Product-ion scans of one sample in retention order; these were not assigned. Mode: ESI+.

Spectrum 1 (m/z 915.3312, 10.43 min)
915.330 100
611.877 59
610.871 57
612.883 42
613.889 19
609.865 9
614.894 3
912.406 1

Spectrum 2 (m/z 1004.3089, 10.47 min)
922.300 100
919.278 44
184.073 29
102.128 9
185.078 3
103.133 3
88.115 2
944.488 2

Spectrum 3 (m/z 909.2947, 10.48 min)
909.292 100
605.835 14
607.851 12
606.846 11
608.861 9
604.817 9
579.529 6
609.859 5
604.847 5
610.873 4
612.895 4
724.547 3
611.880 3
625.521 2
626.526 2
580.531 2
603.837 2
905.755 2
611.897 2
905.786 1
906.610 1
610.845 1
627.552 1
605.881 1
580.544 1
102.128 1
723.528 1
610.896 1

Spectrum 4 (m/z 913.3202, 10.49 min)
913.317 100
609.862 24
608.858 18
610.871 18
611.878 12
612.883 8
613.894 3
607.851 2
828.562 1
855.737 1
614.888 1

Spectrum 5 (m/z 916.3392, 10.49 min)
916.337 100
611.878 39
612.884 34
613.890 13
610.870 3
614.894 1

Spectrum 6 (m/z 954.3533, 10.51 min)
607.563 100
608.562 49
937.791 33
606.550 33
847.532 32
936.806 26
653.533 25
652.520 24
603.527 23
654.541 21
877.597 17
655.551 16
651.518 13
578.513 12
629.569 9
894.528 9
894.634 9
846.539 9
607.529 8
606.532 8
626.521 8
622.296 8
606.575 8
936.561 8
894.475 8
191.184 7
937.744 7
605.541 7

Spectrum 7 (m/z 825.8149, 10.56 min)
552.505 100
551.501 50
752.726 9
580.537 8
524.471 8
523.469 4
579.531 3
686.679 2

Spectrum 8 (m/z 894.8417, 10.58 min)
894.840 100
829.660 22
859.705 16
88.113 10
807.565 7
577.383 5
877.720 5
836.592 4
800.809 3
847.676 3
325.098 2
817.615 2
809.644 2
184.072 1
807.598 1
595.412 1
834.614 1
847.642 1
576.392 1
793.571 1
637.523 1
836.638 1
836.524 1
828.658 1
859.759 1
59.066 1
323.094 1
834.862 1

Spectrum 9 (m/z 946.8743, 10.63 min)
946.869 100
88.114 7
642.931 7
184.074 5
643.928 5
641.923 5
644.943 4
611.882 3
609.866 2
612.887 2
610.859 2
610.888 2
645.954 1
825.822 1
823.798 1
611.857 1
943.861 1
645.935 1
861.741 1
943.904 1
646.945 1
59.064 1

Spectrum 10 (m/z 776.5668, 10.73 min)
776.556 100
385.273 37
392.291 19
758.554 3
635.540 3
294.318 2
661.617 1
184.070 1
591.349 1
661.587 1

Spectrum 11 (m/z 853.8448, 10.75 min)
580.536 100
552.505 68
579.533 58
551.501 41
566.522 6
565.516 3

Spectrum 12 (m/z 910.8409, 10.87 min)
910.846 100
565.554 15
580.536 11
579.533 6
637.554 4
893.791 3
625.517 3
653.550 2
59.063 2
850.793 2
725.546 1
627.533 1
623.501 1
609.523 1
907.944 1
311.237 1

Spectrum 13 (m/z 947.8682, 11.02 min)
947.868 100
797.780 15
853.840 12
826.808 6
184.075 5
826.831 3
59.064 3
783.594 1
579.539 1
862.792 1
724.690 1
887.709 1
690.711 1
676.615 1
673.603 1
185.072 1
930.942 1
930.993 1
887.795 1

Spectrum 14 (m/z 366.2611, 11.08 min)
279.093 100
88.113 67
366.260 19
201.045 11
223.107 3
282.180 3

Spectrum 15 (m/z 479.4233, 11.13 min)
88.114 100
89.117 24

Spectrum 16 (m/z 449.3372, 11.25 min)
449.341 100
59.063 52
102.129 2
88.113 1

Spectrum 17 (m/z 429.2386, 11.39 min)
429.240 100
383.333 19
102.129 6
88.114 6
165.090 4
272.159 3
103.130 3
163.114 3
371.163 2
309.039 2
308.929 2
342.192 2
411.970 2
89.114 1
346.166 1
265.000 1
412.157 1
376.922 1
411.948 1
271.163 1
265.013 1
309.182 1
205.126 1
295.196 1
121.064 1
419.235 1
185.120 1
411.214 1

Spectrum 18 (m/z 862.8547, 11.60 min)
862.854 100
591.607 52
589.591 17
533.528 15
535.542 7
563.574 5
575.575 4
577.594 4
547.544 3
519.514 3
845.827 2
561.562 2
603.607 2
761.591 2
184.074 1
605.625 1
521.527 1

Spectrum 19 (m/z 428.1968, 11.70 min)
102.129 100
88.114 63
428.196 43
271.151 22
299.150 10
343.129 9
338.867 9
411.403 8
345.985 7
343.220 6
342.933 4
60.085 4
365.981 4
323.951 4
327.116 4
383.287 3
367.945 3
116.145 3
327.190 3
356.869 3
265.918 3
263.979 3
59.061 3
233.191 3
383.961 3
100.113 2
341.152 2
324.036 2

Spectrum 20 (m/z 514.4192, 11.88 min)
88.113 100
413.265 72
497.462 5
102.129 5
329.205 4
497.392 4
371.160 3
394.156 3
116.143 2
454.198 2

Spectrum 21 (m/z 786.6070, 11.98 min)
786.598 100
184.073 13
645.482 4
743.460 3
727.508 1
699.494 1
601.515 1
603.532 1

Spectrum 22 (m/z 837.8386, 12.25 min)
652.537 100
696.505 21
651.531 10
184.073 9
778.604 4

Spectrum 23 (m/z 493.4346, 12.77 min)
102.129 100
103.131 27
60.084 3

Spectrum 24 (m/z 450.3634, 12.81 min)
59.063 100
365.104 35
88.114 29
60.065 11
102.129 10
60.083 10
391.283 10
149.023 5
363.204 3
203.051 3
349.184 3
415.229 2
433.211 2
367.204 2

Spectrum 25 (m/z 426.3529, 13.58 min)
426.348 100
88.113 40
102.129 23
385.181 7
409.262 7
100.114 6
409.338 5
366.000 5
288.929 3
339.205 3
103.131 3
409.379 2
409.290 2
59.062 2
336.856 2
409.360 2
366.337 2
354.872 2
339.176 1
238.152 1
132.139 1
84.083 1
116.146 1
409.407 1
60.085 1
366.020 1
339.214 1
339.242 1

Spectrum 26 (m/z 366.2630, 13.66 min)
279.094 100
88.113 66
366.265 16
201.045 10
223.104 4
282.185 2
102.128 2

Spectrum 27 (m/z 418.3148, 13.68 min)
88.114 100
418.310 84
401.341 30
102.129 11
383.269 10
383.325 9
383.306 9
401.229 7
358.043 6
401.307 6
335.145 5
336.124 4
95.087 4
333.032 4
330.000 4
331.206 4
256.968 3
400.324 3
383.338 3
377.088 3
358.369 3
135.081 3
313.957 3
383.242 3
336.205 3
105.031 3
297.928 3
401.272 3

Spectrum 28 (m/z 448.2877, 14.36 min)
88.114 100
367.338 53
102.129 35
385.343 28
413.336 26
387.946 22
149.023 21
362.989 16
413.287 16
378.902 10
327.958 8
387.993 7
343.941 7
413.305 6
388.026 6
366.112 6
365.226 5
150.026 5
431.346 5
59.065 5
395.949 5
388.080 5
132.140 4
430.885 4
388.248 4
361.196 4
343.984 4
133.104 3

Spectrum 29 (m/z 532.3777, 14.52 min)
515.412 100
329.215 31
532.384 28
143.016 22
515.356 7
115.021 3
161.026 2
403.232 2
55.022 2
89.006 2

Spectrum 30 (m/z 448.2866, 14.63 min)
88.114 100
367.336 46
102.129 43
413.340 33
385.342 25
413.291 24
378.926 19
149.024 19
343.945 15
150.027 13
387.943 12
361.222 8
327.991 7
388.006 7
413.321 6
362.979 6
430.101 6
370.926 5
431.323 4
59.064 4
387.966 4
388.025 4
366.153 4
159.117 3
431.302 3
103.137 3
327.936 2
285.245 2

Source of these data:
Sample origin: Mus musculus
Sample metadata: health: control; genotype: db/m; material: retina; enos background: +/+
Study: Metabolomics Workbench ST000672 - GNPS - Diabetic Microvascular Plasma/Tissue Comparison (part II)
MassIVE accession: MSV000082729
